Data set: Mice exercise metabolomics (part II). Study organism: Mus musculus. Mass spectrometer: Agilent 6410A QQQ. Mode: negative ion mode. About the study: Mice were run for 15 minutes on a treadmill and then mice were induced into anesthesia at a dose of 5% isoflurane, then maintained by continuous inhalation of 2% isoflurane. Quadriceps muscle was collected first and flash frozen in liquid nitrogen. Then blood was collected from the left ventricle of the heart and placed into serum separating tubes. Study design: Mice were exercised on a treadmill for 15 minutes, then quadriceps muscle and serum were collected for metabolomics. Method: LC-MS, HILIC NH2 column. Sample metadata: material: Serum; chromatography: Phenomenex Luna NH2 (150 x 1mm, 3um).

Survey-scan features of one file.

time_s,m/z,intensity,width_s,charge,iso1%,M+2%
1043,234.925,4.1e3,14,-,-,-
1043,249.042,2.4e3,5,-,-,-
1044,154.950,6.4e3,32,1,12,12
1044,255.236,4.9e3,13,-,-,-
1044,487.286,3.1e3,79,-,-,-
1045,197.812,3.2e3,48,-,-,-
1045,209.938,3.1e3,25,-,-,-
1045,248.976,3.0e3,30,-,-,-
1048,247.045,5.3e3,30,-,-,-
1049,287.915,3.2e3,77,-,-,-
1050,364.892,4.1e3,35,-,-,-
1053,172.961,1.4e4,52,-,-,-
1055,272.887,3.8e3,18,-,-,-
1055,248.976,2.6e3,58,-,-,-
1056,233.929,4.4e3,57,-,-,-
1056,119.035,2.5e3,437,-,-,-
1057,134.897,5.8e3,11,-,-,-
1057,255.236,4.6e3,15,-,-,-
1057,255.825,2.5e3,11,-,-,-
1060,362.053,2.7e3,11,-,-,-
1061,209.938,2.4e3,7,-,-,-
1062,175.046,1.0e4,11,-,-,-
1063,234.925,3.5e3,14,1,17,-
1064,208.937,2.2e4,11,-,-,-
1064,207.071,5.6e3,14,-,-,-
1064,195.817,2.7e3,36,-,-,-
1067,292.894,3.5e3,32,1,24,-
1068,249.045,2.3e3,5,-,-,-
1069,154.954,7.2e3,25,-,-,-
1072,312.913,3.3e3,9,-,-,-
1075,210.934,9.6e3,8,-,-,-
1076,233.931,4.7e3,25,-,-,-
1078,208.937,2.3e4,8,1,12,-
1078,336.900,4.4e3,8,-,-,-
1079,288.915,8.9e3,75,-,-,-
1079,255.240,4.4e3,15,-,-,-
1079,310.906,2.9e3,194,-,-,-
1080,160.848,2.3e3,19,-,-,-
1083,247.047,5.0e3,23,-,-,-
1084,210.938,1.0e4,25,-,-,-
1085,232.931,2.7e4,25,-,-,-
1085,208.941,2.3e4,25,-,-,-
1090,233.928,4.1e3,13,-,-,-
1091,234.928,4.1e3,75,1,15,-
1092,208.938,2.1e4,5,-,-,-
1092,247.046,5.3e3,52,-,-,-
1094,172.962,1.4e4,22,-,-,-
1094,210.936,1.0e4,22,-,-,-
1096,286.917,1.8e4,46,-,-,-
1096,336.903,4.3e3,88,-,-,-
1101,232.928,2.6e4,4,-,-,-
1101,195.815,2.3e3,13,-,-,-
1102,275.022,6.6e3,10,-,-,-
1102,487.286,3.0e3,136,-,-,-
1105,292.895,3.9e3,101,-,-,-
1107,286.913,1.6e4,9,-,-,-
1108,175.048,9.5e3,45,-,-,-
1109,210.934,9.8e3,9,-,-,-
1112,172.960,1.4e4,9,-,-,-
1112,248.973,2.3e3,9,-,-,-
1115,742.069,4.2e3,8,1,25,-
1116,173.008,3.8e3,6,-,-,-
1119,162.843,2.4e3,81,-,-,-
1121,294.998,3.5e3,14,-,-,-
1122,372.974,3.1e3,19,1,23,-
1124,184.991,2.6e3,8,-,-,-
1125,257.825,2.3e3,16,-,-,-
1126,288.916,7.4e3,10,-,-,-
1129,175.048,9.6e3,30,-,-,-
1129,255.239,4.3e3,16,-,-,-
1132,283.268,2.3e3,35,-,-,-
1133,209.939,2.7e3,44,-,-,-
1134,207.074,5.1e3,19,1,16,-
1135,233.929,4.6e3,22,-,-,-
1136,172.962,1.5e4,30,-,-,-
1136,210.936,9.5e3,30,-,-,-
1136,136.942,2.6e3,25,-,-,-
1137,286.917,1.8e4,25,-,-,-
1137,255.236,4.4e3,40,-,-,-
1144,232.929,2.6e4,30,-,-,-
1144,154.951,7.3e3,57,-,-,-
1144,209.936,2.5e3,6,-,-,-
1144,197.810,2.3e3,6,-,-,-
1145,208.939,2.2e4,30,-,-,-
1149,247.045,4.8e3,54,-,-,-
1153,208.937,2.2e4,42,-,-,-
1154,191.022,3.3e3,18,-,-,-
1155,136.939,2.6e3,16,-,-,-
1156,286.915,1.7e4,68,1,18,-
1159,172.961,1.5e4,18,-,-,-
1160,232.928,2.6e4,18,-,-,-
1160,288.913,8.3e3,54,-,-,-
1160,366.891,2.3e3,56,-,-,-
1161,210.935,9.9e3,48,-,-,-
1161,154.950,8.3e3,43,-,-,-
1161,207.072,5.7e3,19,-,-,-
1161,197.812,3.2e3,34,-,-,-
1162,175.046,9.5e3,18,-,-,-
1166,426.023,4.3e3,8,-,-,-
1168,310.905,2.9e3,48,-,-,-
1170,234.927,3.6e3,37,-,-,-
1173,191.025,2.5e3,7,-,-,-
1179,209.936,2.8e3,30,-,-,-
1181,255.236,4.2e3,19,-,-,-
1185,172.961,1.7e4,19,-,-,-
1187,175.046,9.6e3,25,-,-,-
1188,292.895,3.5e3,55,1,22,20
1189,232.929,2.6e4,38,-,-,-
1189,258.924,6.5e3,48,-,-,-
1189,197.809,2.3e3,11,-,-,-
1190,210.937,9.6e3,20,-,-,-
1191,312.910,4.2e3,54,-,-,-
1192,209.938,2.4e3,51,-,-,-
1194,233.927,4.3e3,75,-,-,-
1194,234.928,3.4e3,21,-,-,-
1196,175.049,9.3e3,18,-,-,-
1196,338.994,8.0e3,8,1,8,-
1196,197.812,2.4e3,28,-,-,-
1201,172.964,1.7e4,15,-,-,-
1201,310.908,2.7e3,18,-,-,-
1202,258.927,6.4e3,15,-,-,-
1206,286.914,1.6e4,34,-,-,-
1207,364.893,3.4e3,46,1,24,-
1208,247.047,4.4e3,16,-,-,-
1209,487.286,2.6e3,44,1,35,-
1210,208.937,2.0e4,33,-,-,-
1211,207.072,6.1e3,64,-,-,-
1211,312.911,4.8e3,57,-,-,-
1211,247.044,4.7e3,21,-,-,-
1213,442.019,6.8e3,9,1,20,-
1219,330.922,3.1e3,108,-,-,-
1221,234.925,3.9e3,28,-,-,-
1222,255.235,4.0e3,26,-,-,-
1225,136.940,2.9e3,70,-,-,-
1229,210.934,1.0e4,34,-,-,-
1230,258.923,6.4e3,33,-,-,-
1231,154.950,9.1e3,33,-,-,-
1235,336.902,6.0e3,133,-,-,-
1236,232.927,2.5e4,34,-,-,-
1236,172.960,1.8e4,34,-,-,-
1237,980.017,5.3e4,436,1,23,-
1237,955.973,2.0e4,436,-,-,-
1237,966.001,7.2e3,436,-,-,-
1237,957.970,7.1e3,436,1,23,-
1238,247.043,3.9e3,4,-,-,-
1247,247.047,4.0e3,13,-,-,-
1248,209.938,2.3e3,31,-,-,-
1250,210.936,8.7e3,31,-,-,-
1250,292.895,3.2e3,31,-,-,-
1251,287.915,2.8e3,79,-,-,-
1252,314.910,2.3e3,18,-,-,-
1253,233.928,4.1e3,63,-,-,-
1255,175.046,9.8e3,16,-,-,-
1256,154.950,9.5e3,16,-,-,-
1257,232.928,2.4e4,63,-,-,-
1257,286.915,1.7e4,63,-,-,-
1258,172.963,1.8e4,13,-,-,-
1258,288.913,7.9e3,16,1,17,13
1258,487.285,2.5e3,31,-,-,-
1261,172.961,1.9e4,16,-,-,-
1262,136.940,3.3e3,63,-,-,-
1262,310.905,2.7e3,48,-,-,-
1264,247.044,4.3e3,43,-,-,-
1265,364.893,3.5e3,108,-,-,-
1267,288.912,6.8e3,49,-,-,-
1267,255.236,3.7e3,26,-,-,-
1267,314.908,2.4e3,43,-,-,-
1269,173.966,2.4e3,15,-,-,-
1272,208.944,1.8e4,14,-,-,-
1272,175.052,9.8e3,14,-,-,-
1272,154.956,9.5e3,11,-,-,-
1272,330.927,2.8e3,14,-,-,-
1273,396.874,2.9e3,15,-,-,-
1275,287.920,2.6e3,11,-,-,-
1276,209.941,2.4e3,9,-,-,-
1278,233.934,4.2e3,15,-,-,-
1278,234.932,3.3e3,14,-,-,-
1285,154.951,1.0e4,56,-,-,-
1285,173.960,2.3e3,13,-,-,-
1286,234.925,3.5e3,61,-,-,-
1293,210.939,7.6e3,10,-,-,-
1294,210.935,8.3e3,25,-,-,-
1295,255.240,3.9e3,11,1,22,-
1299,505.992,3.4e3,9,1,15,-
1300,396.872,3.1e3,14,-,-,-
1303,286.919,1.4e4,11,-,-,-
1303,258.928,7.8e3,11,-,-,-
1303,136.943,3.1e3,11,-,-,-
1303,310.909,2.6e3,14,-,-,-
1305,336.901,7.4e3,63,-,-,-
1305,255.235,3.7e3,11,1,24,-
1306,175.047,1.1e4,56,-,-,-
1306,174.958,2.4e3,28,-,-,-
1307,172.960,2.0e4,42,-,-,-
1307,258.923,7.6e3,28,-,-,-
1309,292.894,3.4e3,44,-,-,-
1314,233.929,3.8e3,37,-,-,-
1319,312.914,5.1e3,20,-,-,-
1322,208.938,1.8e4,37,-,-,-
1323,232.927,2.4e4,11,-,-,-
1323,286.916,1.4e4,141,-,-,-
1330,175.047,1.1e4,37,-,-,-
1331,255.237,3.9e3,45,-,-,-
1333,247.045,4.3e3,43,-,-,-
1333,173.962,2.9e3,30,-,-,-
1335,288.913,6.6e3,49,1,20,-
1337,232.929,2.2e4,148,-,-,-
1341,210.937,7.3e3,32,-,-,-
1341,136.940,3.8e3,45,-,-,-
1342,287.916,2.5e3,32,-,-,-
1343,207.073,7.2e3,112,-,-,-
1344,292.896,3.3e3,37,1,30,-
1345,154.951,1.2e4,45,-,-,-
1347,258.925,8.9e3,39,-,-,-
1348,336.902,8.3e3,45,-,-,-
1348,521.986,6.6e3,10,1,13,-
1349,172.962,2.3e4,45,-,-,-
1354,233.927,3.6e3,13,-,-,-
1357,210.935,7.1e3,13,-,-,-
1360,208.942,1.6e4,8,-,-,-
1363,288.917,6.5e3,9,-,-,-
1366,312.912,5.8e3,155,-,-,-
1367,292.899,3.4e3,14,-,-,-
1370,336.902,8.4e3,34,-,-,-
1374,287.916,2.5e3,60,-,-,-
1378,255.237,3.9e3,21,-,-,-
1378,292.894,3.4e3,22,-,-,-
1380,234.927,3.5e3,24,-,-,-
1381,172.962,2.3e4,21,-,-,-
1383,207.074,7.3e3,37,1,17,-
1388,258.928,9.0e3,17,-,-,-
1390,174.960,2.6e3,81,-,-,-
1391,247.049,3.8e3,11,-,-,-
1392,208.942,1.7e4,15,-,-,-
1392,286.919,1.3e4,17,-,-,-
1392,337.904,2.6e3,42,-,-,-
1393,154.949,1.2e4,9,-,-,-
1394,207.076,7.5e3,16,-,-,-
1394,314.910,3.0e3,107,-,-,-
1397,136.944,3.6e3,17,-,-,-
1398,172.964,2.4e4,16,-,-,-
1398,234.929,3.2e3,16,-,-,-
1398,257.929,3.0e3,52,-,-,-
1399,364.894,2.8e3,75,-,-,-
1399,174.965,2.4e3,9,-,-,-
1400,136.940,4.3e3,46,-,-,-
1403,173.961,3.0e3,60,-,-,-
1404,247.045,4.6e3,46,-,-,-
1404,234.927,3.3e3,73,-,-,-
1405,337.902,2.4e3,17,-,-,-
1407,255.237,4.1e3,26,-,-,-
1407,249.043,2.3e3,38,-,-,-
1411,335.907,2.6e3,51,-,-,-
1414,474.846,2.4e3,132,-,-,-
1415,288.914,6.5e3,123,-,-,-
1416,336.903,9.1e3,94,-,-,-
1420,258.925,1.0e4,60,-,-,-
1421,173.962,3.5e3,65,-,-,-
1423,257.932,2.5e3,14,-,-,-
1426,474.852,2.3e3,5,-,-,-
1429,172.962,2.6e4,61,-,-,-
1432,208.938,1.7e4,34,-,-,-
1432,257.928,2.9e3,20,-,-,-
1434,208.940,1.6e4,31,-,-,-
1436,258.926,1.0e4,54,-,-,-
1436,364.890,2.9e3,13,-,-,-
1437,310.904,2.8e3,17,-,-,-
1439,234.924,3.7e3,10,-,-,-
1441,247.046,4.7e3,63,-,-,-
1441,292.895,3.5e3,77,-,-,-
1442,288.911,5.9e3,7,1,22,18
1442,174.958,2.5e3,11,-,-,-
1443,154.951,1.4e4,111,-,-,-
1443,207.074,7.8e3,69,-,-,-
1446,174.961,2.7e3,44,-,-,-
1449,335.906,2.4e3,54,-,-,-
1453,396.869,4.5e3,357,-,-,-
1455,337.903,2.7e3,148,-,-,-
1459,257.928,2.8e3,14,-,-,-
1459,174.959,2.6e3,10,-,-,-
1462,330.922,4.2e3,226,-,-,-
1464,172.964,2.6e4,15,-,-,-
1465,288.918,5.7e3,8,-,-,-
1465,335.910,2.7e3,8,-,-,-
1467,312.912,6.1e3,75,-,-,-
1468,337.909,2.3e3,10,-,-,-
1469,232.931,2.1e4,15,-,-,-
1469,136.941,4.3e3,65,-,-,-
1470,286.916,1.3e4,38,1,17,-
1472,255.237,3.8e3,49,-,-,-
1473,174.961,2.9e3,11,-,-,-
1474,314.911,2.8e3,82,-,-,-
1475,474.846,2.6e3,123,-,-,-
1479,312.917,5.5e3,8,-,-,-
1482,255.237,4.1e3,20,-,-,-
1482,233.931,3.8e3,24,-,-,-
1483,364.894,2.8e3,87,-,-,-
1484,173.964,3.7e3,27,-,-,-
1485,312.912,6.0e3,95,-,-,-
1488,175.048,1.3e4,9,-,-,-
1488,258.925,9.9e3,9,-,-,-
1488,247.046,4.7e3,9,-,-,-
1488,292.898,3.4e3,16,-,-,-
1491,207.076,8.2e3,24,-,-,-
1494,233.927,4.0e3,14,-,-,-
1495,172.964,2.7e4,28,-,-,-
1497,210.938,7.6e3,28,-,-,-
1498,247.049,5.2e3,6,-,-,-
1498,257.928,2.6e3,15,-,-,-
1499,136.943,4.1e3,24,-,-,-
1505,232.929,2.2e4,69,-,-,-
1505,258.926,1.0e4,60,-,-,-
1505,247.046,5.4e3,47,-,-,-
1505,292.896,3.3e3,16,-,-,-
1505,173.961,3.2e3,11,-,-,-
1506,286.916,1.3e4,76,-,-,-
1510,234.928,3.4e3,67,-,-,-
1511,330.923,4.5e3,96,-,-,-
1512,288.914,6.6e3,95,-,-,-
1516,208.939,1.9e4,69,-,-,-
1516,336.903,8.9e3,82,-,-,-
1517,136.941,4.5e3,69,-,-,-
1522,292.896,3.4e3,44,-,-,-
1522,257.929,3.0e3,48,-,-,-
1527,233.929,3.6e3,69,-,-,-
1529,255.238,3.4e3,82,-,-,-
1532,154.952,1.5e4,60,-,-,-
1535,338.901,2.3e3,164,-,-,-
1536,172.962,2.8e4,69,-,-,-
1536,311.915,2.4e3,136,-,-,-
1538,210.936,8.0e3,69,-,-,-
1545,174.960,2.8e3,82,-,-,-
1547,335.906,2.3e3,107,-,-,-
1555,175.048,1.5e4,75,-,-,-
1555,209.939,2.8e3,94,-,-,-
1555,332.922,2.3e3,41,-,-,-
1559,247.045,5.7e3,26,-,-,-
1563,173.962,3.2e3,57,-,-,-
1563,234.926,3.1e3,26,-,-,-
1564,176.049,2.4e3,105,-,-,-
1566,314.910,2.7e3,69,-,-,-
1567,292.893,3.3e3,8,-,-,-
1567,364.893,2.8e3,20,-,-,-
1568,257.928,2.5e3,26,-,-,-
1574,208.944,1.7e4,7,-,-,-
1574,956.976,4.0e3,382,-,-,-
1574,314.915,2.5e3,7,-,-,-
1575,330.927,4.2e3,12,-,-,-
1578,232.928,2.2e4,22,-,-,-
1578,364.892,2.4e3,9,-,-,-
1578,337.902,2.3e3,12,-,-,-
1579,173.962,3.4e3,31,-,-,-
1582,292.896,3.6e3,31,-,-,-
1583,247.045,5.5e3,9,-,-,-
1585,336.903,8.2e3,49,-,-,-
1586,233.929,3.6e3,26,-,-,-
1588,257.930,2.6e3,28,-,-,-
1589,286.915,1.3e4,22,-,-,-
1589,966.001,6.8e3,382,-,-,-
1591,312.912,5.7e3,23,1,28,48
1591,332.920,2.3e3,23,-,-,-
1593,258.925,1.0e4,22,-,-,-
1594,258.928,9.2e3,40,-,-,-
1595,330.922,4.0e3,22,-,-,-
1597,209.941,2.4e3,31,-,-,-
1598,154.951,1.6e4,22,-,-,-
1598,175.047,1.5e4,22,-,-,-
1598,207.073,9.6e3,22,-,-,-
1601,174.964,3.0e3,25,-,-,-
1603,312.915,4.7e3,27,-,-,-
1605,257.933,2.6e3,24,-,-,-
1606,154.954,1.7e4,28,-,-,-
1607,172.965,3.1e4,40,1,12,-
1607,232.931,2.3e4,41,-,-,-
1607,255.831,2.4e3,10,-,-,-
1608,234.929,3.5e3,54,-,-,-
1609,287.918,2.6e3,22,-,-,-
1610,292.898,3.5e3,30,-,-,-
1610,297.832,2.4e3,19,-,-,-
1611,233.931,4.0e3,26,-,-,-
1611,364.895,2.9e3,37,-,-,-
1612,957.970,6.8e3,382,-,-,-
1612,136.943,4.6e3,41,-,-,-
1614,981.019,1.2e4,382,-,-,-
1614,996.012,5.6e3,222,-,-,-
1615,174.961,3.0e3,18,-,-,-
1616,503.282,3.2e3,53,1,33,-
1618,208.941,2.3e4,26,-,-,-
1618,286.919,1.4e4,40,-,-,-
1618,288.916,6.7e3,40,-,-,-
1619,235.187,3.3e3,21,-,-,-
1619,310.907,2.5e3,50,-,-,-
1621,249.041,4.8e3,14,-,-,-
1621,487.289,4.3e3,53,-,-,-
1621,433.301,3.0e3,26,-,-,-
1622,207.077,1.3e4,40,-,-,-
1622,227.209,3.1e3,9,1,17,-
1622,176.052,2.6e3,30,-,-,-
1623,265.154,6.6e3,8,1,17,-
1623,257.827,3.1e3,9,-,-,-
